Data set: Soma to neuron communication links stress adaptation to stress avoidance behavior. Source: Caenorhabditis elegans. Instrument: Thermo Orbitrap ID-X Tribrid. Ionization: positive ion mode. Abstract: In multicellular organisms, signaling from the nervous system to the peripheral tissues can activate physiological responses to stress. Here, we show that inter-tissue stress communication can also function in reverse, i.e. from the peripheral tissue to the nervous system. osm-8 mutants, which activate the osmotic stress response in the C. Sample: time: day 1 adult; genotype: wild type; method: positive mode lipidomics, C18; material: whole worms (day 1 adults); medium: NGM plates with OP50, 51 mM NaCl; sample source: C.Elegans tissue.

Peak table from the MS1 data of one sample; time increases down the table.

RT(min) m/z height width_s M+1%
13.57 746.5698 1.0e6 12 47
13.57 778.5356 2.2e5 11 51
13.57 348.2018 1.9e5 62 -
13.59 906.6697 2.5e5 9 73
13.59 607.5413 1.8e5 6 -
13.59 295.1904 1.6e5 155 -
13.62 794.5688 9.5e5 11 49
13.62 830.6378 5.9e5 11 50
13.62 870.5985 3.7e5 9 42
13.62 790.5358 3.5e5 9 54
13.62 818.6385 3.1e5 9 49
13.62 821.6032 2.3e5 9 -
13.62 570.5460 1.8e5 6 -
13.62 325.2010 1.8e5 41 -
13.62 478.3892 1.7e5 30 -
13.65 834.5982 1.7e6 11 47
13.65 658.5406 1.3e6 9 46
13.65 870.6691 1.0e6 11 54
13.65 817.6435 2.3e5 8 -
13.65 873.7053 2.2e5 12 82
13.65 786.5632 1.9e5 21 59
13.65 682.5403 1.7e5 9 54
13.65 859.6893 1.6e5 9 74
13.65 899.7206 1.6e5 9 60
13.65 686.5716 1.6e5 8 -
13.67 808.6206 8.1e5 9 53
13.67 670.5405 2.0e5 11 -
13.67 812.6671 2.0e5 11 44
13.70 764.5589 7.9e5 8 50
13.70 672.5567 4.8e5 8 50
13.70 649.4806 4.7e5 8 39
13.70 550.6285 3.7e5 12 46
13.70 568.5299 1.9e5 8 -
13.70 255.1228 1.5e5 61 -
13.72 846.5978 1.8e6 11 61
13.72 776.5589 4.3e5 8 46
13.72 768.5893 1.6e5 8 56
13.75 882.6693 2.0e6 11 56
13.75 728.5590 1.1e6 9 42
13.75 702.5430 3.1e5 9 39
13.75 911.7210 2.0e5 11 58
13.77 620.5251 2.9e5 9 38
13.77 824.5753 2.6e5 9 -
13.77 483.4409 2.5e5 9 44
13.77 750.5843 1.5e5 6 -
13.80 770.6058 1.1e6 11 50
13.80 772.5254 7.1e5 9 58
13.80 692.5225 6.2e5 9 44
13.80 837.6472 1.8e5 8 47
13.80 851.6632 1.6e5 6 47
13.85 1468.0744 7.4e5 6 85
13.87 1494.0893 5.8e5 6 88
13.87 1474.0846 2.2e5 8 84
13.90 806.6379 3.7e5 11 50
13.92 1436.0690 4.5e5 11 80
13.95 1462.0849 1.7e6 9 89
13.95 1488.1002 1.7e6 9 88
13.95 1492.1319 1.2e6 9 80
13.95 766.5358 5.2e5 14 47
13.95 774.5532 3.4e5 11 37
13.97 796.5825 1.7e6 11 41
13.97 740.5204 2.7e5 15 45
13.97 836.6166 2.7e5 9 -
13.97 672.5775 2.0e5 9 -
13.97 632.5250 1.6e5 9 -
14.00 794.6056 8.0e5 9 44
14.03 729.4248 2.0e5 18 67
14.05 483.4773 7.2e5 8 37
14.05 405.4455 2.3e5 8 -
14.05 465.4667 2.0e5 8 -
14.10 798.0931 2.6e5 5 -
14.10 873.7057 2.2e5 9 56
14.15 784.6212 2.1e5 8 -
14.18 1449.0472 2.1e6 8 87
14.18 810.6012 1.2e6 8 51
14.18 740.5602 9.8e5 6 -
14.18 1437.0466 8.4e5 11 105
14.18 770.6058 8.3e5 9 62
14.18 794.5656 3.7e5 12 -
14.18 850.6312 3.0e5 6 41
14.18 786.5359 2.6e5 14 -
14.18 714.5435 2.6e5 8 -
14.18 827.6246 1.5e5 5 -
14.20 734.5271 1.8e6 8 45
14.20 794.5865 1.6e6 9 49
14.20 758.6053 1.5e6 8 34
14.20 1347.8820 1.4e6 9 94
14.20 1368.9423 1.4e6 8 74
14.20 720.5115 1.2e6 8 -
14.20 1325.9003 1.0e6 8 71
14.20 772.5855 9.8e5 11 42
14.20 1432.0015 8.8e5 5 -
14.20 608.5252 5.9e5 9 49
14.20 806.6061 4.2e5 8 75
14.20 1407.0002 3.4e5 6 84
14.20 1388.9891 3.3e5 6 -
14.20 1475.0632 3.2e5 11 122
14.20 790.5345 3.0e5 6 -
14.20 734.5701 2.7e5 6 67
14.20 730.5387 2.7e5 6 -
14.20 1070.7576 2.6e5 9 72
14.20 701.4093 2.4e5 8 -
14.20 1363.8560 2.2e5 9 80
14.20 584.4734 2.0e5 18 -
14.20 642.6030 1.9e5 11 -
14.20 759.5728 1.7e5 6 -
14.23 684.5562 1.4e6 6 60
14.23 680.5094 1.2e6 8 -
14.23 1463.0625 1.0e6 9 82
14.23 663.4829 1.0e6 6 -
14.23 722.5276 9.1e5 11 51
14.23 862.6320 9.1e5 8 59
14.23 607.3886 6.3e5 8 -
14.23 808.6211 5.1e5 8 68
14.23 663.4060 4.3e5 6 -
14.23 793.5650 4.2e5 11 -
14.23 614.4835 3.6e5 8 -
14.23 1434.0121 2.0e5 5 -
14.23 1496.1020 1.6e5 6 -
14.25 1438.0842 9.3e5 6 97
14.25 774.5407 3.6e5 11 66
14.25 694.4953 2.5e5 8 -
14.25 741.5776 2.3e5 11 -
14.25 806.5689 2.2e5 6 -
14.25 729.5621 1.9e5 8 -
14.25 1380.9857 1.8e5 8 -
14.28 797.6140 7.1e5 9 54
14.28 656.5824 3.8e5 9 54
14.28 1470.0900 2.1e5 12 84
14.31 748.5850 1.3e6 11 47
14.31 1321.0452 1.2e6 8 97
14.31 1326.0003 6.6e5 5 81
14.31 1304.0188 6.4e5 6 100
14.31 1349.0764 5.1e5 5 95
14.31 627.5925 4.3e5 6 54
14.33 497.5294 1.0e6 8 31
14.33 644.6189 5.8e5 8 51
14.33 461.5083 5.4e5 8 37
14.33 832.6542 3.9e5 17 56
14.33 672.6506 1.9e5 6 -
14.33 740.5205 1.8e5 8 -
14.33 1492.1306 1.7e5 6 -
14.33 1393.1228 1.5e5 6 -
14.36 433.4769 1.7e6 8 36
14.36 1441.1812 1.7e6 8 95
14.36 1282.1362 1.6e6 8 77
14.36 632.5252 1.4e6 8 37
14.36 1415.1652 1.2e6 8 92
14.36 760.5853 1.1e6 11 38
14.36 771.6368 4.5e5 12 41
14.36 451.4874 4.0e5 8 -
14.36 1359.1029 3.9e5 6 -
14.36 1463.1611 3.8e5 9 110
14.36 1437.1453 3.6e5 8 66
14.36 698.6292 2.7e5 8 -
14.36 894.6698 1.5e5 9 -
14.38 1304.1182 1.3e6 8 84
14.38 742.6922 1.2e6 8 47
14.38 1327.1943 6.2e5 6 97
14.38 714.6607 6.2e5 8 59
14.38 700.6455 5.7e5 9 50
14.38 620.5253 4.3e5 11 40
14.38 1477.1803 3.6e5 8 95
14.38 679.5275 2.5e5 9 -
14.38 1423.1324 1.9e5 6 95
14.38 1385.1184 1.8e5 6 91
14.38 754.5744 1.7e5 6 -
14.38 255.1229 1.6e5 59 -
14.41 1299.1071 4.5e5 6 104
14.41 1304.0618 3.9e5 6 71
14.41 1453.1807 2.9e5 8 78
14.43 796.6214 2.0e6 9 44
14.43 686.5723 2.0e6 8 47
14.43 663.4962 1.6e6 8 46
14.43 641.5151 2.8e5 9 41
14.43 679.4699 1.7e5 8 -
14.43 860.6129 1.7e5 9 -
14.46 688.5282 2.4e5 8 42
14.46 462.2700 1.7e5 23 -
14.48 772.5860 9.9e5 9 51
14.48 740.5592 5.2e5 12 48
14.48 834.5985 4.8e5 9 47
14.48 870.6697 4.5e5 8 64
14.48 699.5685 1.9e5 9 47
14.48 1470.0907 1.9e5 8 100
14.51 850.6322 1.3e6 9 56
14.51 436.3423 1.1e6 18 29
14.51 756.5543 4.3e5 8 53
14.51 408.2594 3.2e5 23 -
14.51 334.2226 2.5e5 23 -
14.51 320.2069 2.3e5 44 -
14.51 434.2750 1.9e5 26 -
14.51 478.3893 1.8e5 23 38
14.51 388.2333 1.7e5 24 -
14.51 418.2801 1.7e5 24 -
14.51 462.3064 1.6e5 24 -
14.53 1488.1008 1.1e6 6 98
14.53 728.5598 1.1e6 9 46
14.53 794.6062 7.2e5 8 50
14.53 766.5364 6.7e5 9 50
14.53 376.2331 3.9e5 29 19
14.53 1458.0911 3.0e5 8 94
14.53 392.2646 2.0e5 20 -
14.53 255.1592 1.8e5 135 -
14.53 446.2750 1.7e5 26 -
14.53 438.2699 1.5e5 21 -
14.56 1450.0852 4.2e5 8 94
14.56 764.5574 4.0e5 8 45
14.56 406.2437 4.0e5 24 21
14.56 392.2281 3.2e5 30 -
14.56 608.5254 2.3e5 9 47
14.58 1476.1012 1.0e6 8 99
14.58 336.2019 3.3e5 27 -
14.58 790.6397 2.7e5 8 43
14.58 1438.0866 2.5e5 6 88
14.61 805.6067 6.6e5 8 56
14.61 413.2664 5.4e5 14 24
14.61 334.1861 4.9e5 310 -
14.61 833.6375 3.5e5 6 49
14.61 676.5281 3.1e5 8 33
14.61 538.3135 3.1e5 8 31
14.61 380.2281 2.9e5 26 -
14.61 464.2855 2.0e5 20 -
14.61 732.5889 2.0e5 6 -
14.61 829.6402 1.9e5 9 -
14.61 810.5623 1.9e5 8 -
14.61 352.2332 1.8e5 18 -
14.61 283.1543 1.7e5 26 -
14.61 732.5108 1.7e5 6 -
14.61 434.2385 1.7e5 87 -
14.63 1464.1016 1.4e6 8 93
14.63 634.5409 1.2e6 8 41
14.63 754.5358 7.2e5 8 50
14.63 808.6241 6.8e5 6 54
14.63 788.5803 6.1e5 8 46
14.63 746.6060 5.1e5 9 52
14.63 777.6111 4.0e5 35 38
14.63 339.2895 3.9e5 9 23
14.63 784.5840 3.7e5 9 41
14.63 820.6544 3.4e5 6 41
14.63 267.1592 2.2e5 125 -
14.63 1494.1488 2.2e5 6 -
14.63 819.6585 2.0e5 8 -
14.63 404.2281 1.8e5 24 -
14.66 646.5406 1.1e6 8 45
14.66 824.6172 8.5e5 6 50
14.66 778.5757 1.6e5 8 -
14.69 832.6542 3.8e5 15 -
14.69 1484.1068 3.4e5 9 98
14.69 696.6496 3.0e5 6 40
14.69 774.5410 2.0e5 9 -
14.69 1335.0429 1.9e5 5 90
14.71 530.4780 1.1e6 8 29
14.71 1496.1046 2.7e5 6 87
14.71 917.7315 2.6e5 14 53
14.74 596.5250 6.0e5 8 39
14.74 801.6583 4.9e5 6 -
14.74 901.7355 3.0e5 12 68
14.74 733.5853 1.7e5 8 48
14.76 800.5776 1.1e6 12 30
14.76 782.5696 7.6e5 9 46
14.76 1211.4108 2.0e5 8 184
14.76 800.5381 1.8e5 14 -
14.79 684.5563 5.6e5 14 49
14.79 811.6063 5.6e5 11 86
14.79 887.7218 4.3e5 14 60
14.79 800.5523 3.1e5 12 68
14.79 838.5719 2.5e5 12 51
14.79 552.5350 2.4e5 8 -
14.79 833.6546 1.8e5 11 -
14.81 797.5879 2.9e5 15 -
14.81 798.6016 2.5e5 8 63
14.84 497.4566 1.6e6 8 34
14.84 542.5145 9.1e5 6 28
14.84 514.4831 7.8e5 6 31
14.84 742.5748 7.6e5 8 38
14.84 838.6313 6.1e5 9 51
14.84 690.5431 4.9e5 8 40
14.84 519.4386 4.3e5 6 -
14.84 658.5409 2.9e5 11 -
14.84 584.5614 2.6e5 6 -
14.84 433.4769 1.7e5 8 -
14.86 770.6056 1.4e6 8 53
14.86 511.5086 1.2e6 8 32
14.86 686.6294 1.2e6 8 51
14.86 663.5535 6.4e5 6 48
14.86 699.6247 4.7e5 6 -
14.86 641.5719 2.5e5 9 33
14.86 767.5216 2.2e5 8 -
14.86 684.6135 1.9e5 8 -
14.86 512.5032 1.8e5 17 50
14.86 624.5928 1.8e5 6 -
14.89 1455.1604 1.5e6 8 111
14.89 1477.1429 4.6e5 8 107
14.89 747.6373 3.2e5 11 43
14.89 738.5412 1.7e5 8 -
14.91 706.5382 5.8e5 9 41
14.91 693.5068 4.5e5 9 50
14.91 672.6148 4.4e5 6 -
14.91 712.6088 2.3e5 6 -
14.94 1332.0767 1.5e6 8 90
14.94 728.6399 1.1e6 8 45
14.94 796.6212 1.0e6 9 50
14.94 790.5966 8.4e5 11 55
14.94 714.6247 7.2e5 8 43
14.94 405.4455 6.3e5 8 -
14.94 465.4667 5.3e5 6 -
14.94 676.5277 4.4e5 8 -
14.94 1387.0980 4.3e5 6 129
14.94 813.6199 3.7e5 15 -
14.94 1449.1115 3.7e5 6 -
14.94 1490.1142 2.3e5 6 84
14.94 686.5926 2.1e5 8 -
14.94 1444.1611 1.9e5 6 -
14.94 816.5516 1.8e5 6 -
14.94 772.6650 1.7e5 6 -
14.94 269.1386 1.6e5 155 -
14.96 789.6477 1.2e6 9 48
14.96 787.6657 1.1e6 6 60
14.96 525.5606 5.6e5 6 41
14.96 537.5355 5.1e5 8 52
14.96 489.5395 4.3e5 6 37
14.96 422.3994 4.1e5 8 -
14.96 1464.1000 3.7e5 6 94
14.96 807.6223 3.7e5 8 50
14.96 754.5363 3.3e5 12 -
14.96 582.5935 3.1e5 8 -
14.96 809.6478 3.0e5 8 -
14.96 835.6538 2.8e5 8 65
14.96 804.6921 2.7e5 8 62
14.96 657.6030 2.7e5 8 -
14.96 436.2542 2.6e5 27 -
14.96 832.7237 2.6e5 8 70
14.96 374.2538 2.0e5 29 -
14.96 288.1806 1.8e5 32 -
14.96 422.2749 1.8e5 27 -
14.96 778.5953 1.7e5 8 -
14.99 790.6229 4.4e5 24 -
14.99 364.2331 3.6e5 26 -
14.99 404.2643 2.9e5 27 -
14.99 1460.1059 2.5e5 8 83
14.99 392.2645 2.3e5 26 -
14.99 388.2695 2.2e5 29 -
14.99 750.5402 2.0e5 8 -
14.99 462.3063 1.6e5 29 -
15.01 634.5407 1.2e6 9 46
15.01 740.5592 1.0e6 21 47
15.01 850.6321 7.0e5 8 51
15.01 406.2436 4.1e5 29 -
15.01 448.2906 3.0e5 26 -
15.01 408.2593 2.8e5 26 -
15.01 432.2956 2.0e5 27 -
15.01 639.4960 1.8e5 6 -
15.01 402.2487 1.8e5 30 -
15.01 784.5829 1.8e5 9 -
15.01 820.6550 1.6e5 6 -
15.04 777.6479 2.4e5 11 49
15.07 781.6192 8.1e5 9 48
15.07 844.6537 6.9e5 8 52
15.07 808.5831 5.2e5 8 49
15.07 674.5713 3.8e5 9 57
15.07 651.4960 3.2e5 11 35
15.07 792.5512 2.7e5 8 -
15.07 817.6915 2.2e5 9 -
15.07 614.5721 1.8e5 8 -
15.07 1491.1853 1.7e5 6 101
15.09 884.6851 9.3e5 9 62
15.09 848.6137 6.4e5 9 74
15.09 810.6366 5.9e5 9 59
15.09 596.5251 4.5e5 8 33
15.09 673.6174 2.2e5 6 -
15.09 686.5355 1.6e5 6 -
15.12 367.3360 6.9e5 8 24
15.12 663.4537 5.6e5 12 -
15.12 708.5117 3.6e5 26 53
15.12 721.5073 3.2e5 17 42
15.12 778.5750 1.8e5 9 -
15.12 612.5353 1.8e5 6 -
15.14 478.3892 2.7e5 27 33
15.14 798.6358 2.0e5 20 60
15.14 871.6967 1.7e5 8 -
15.17 838.6321 1.4e6 8 57
15.17 436.3422 1.1e6 26 28
15.17 774.5409 4.7e5 8 55
15.17 413.2663 4.1e5 20 28
15.17 390.2488 4.0e5 27 -
15.17 334.2225 2.4e5 29 -
15.17 750.5588 2.4e5 26 50
15.17 352.2331 2.1e5 26 -
15.19 674.6294 2.0e6 8 45
15.19 679.5850 7.1e5 6 44
15.19 702.6609 6.4e5 6 59
15.19 622.5408 5.5e5 9 43
15.19 346.2225 4.3e5 29 -
15.19 350.2174 3.2e5 21 -
15.19 464.2854 2.1e5 29 -
15.19 1472.1047 1.7e5 6 98
15.19 815.6616 1.7e5 9 40
15.19 460.2906 1.6e5 29 -
15.22 525.5607 1.5e6 8 39
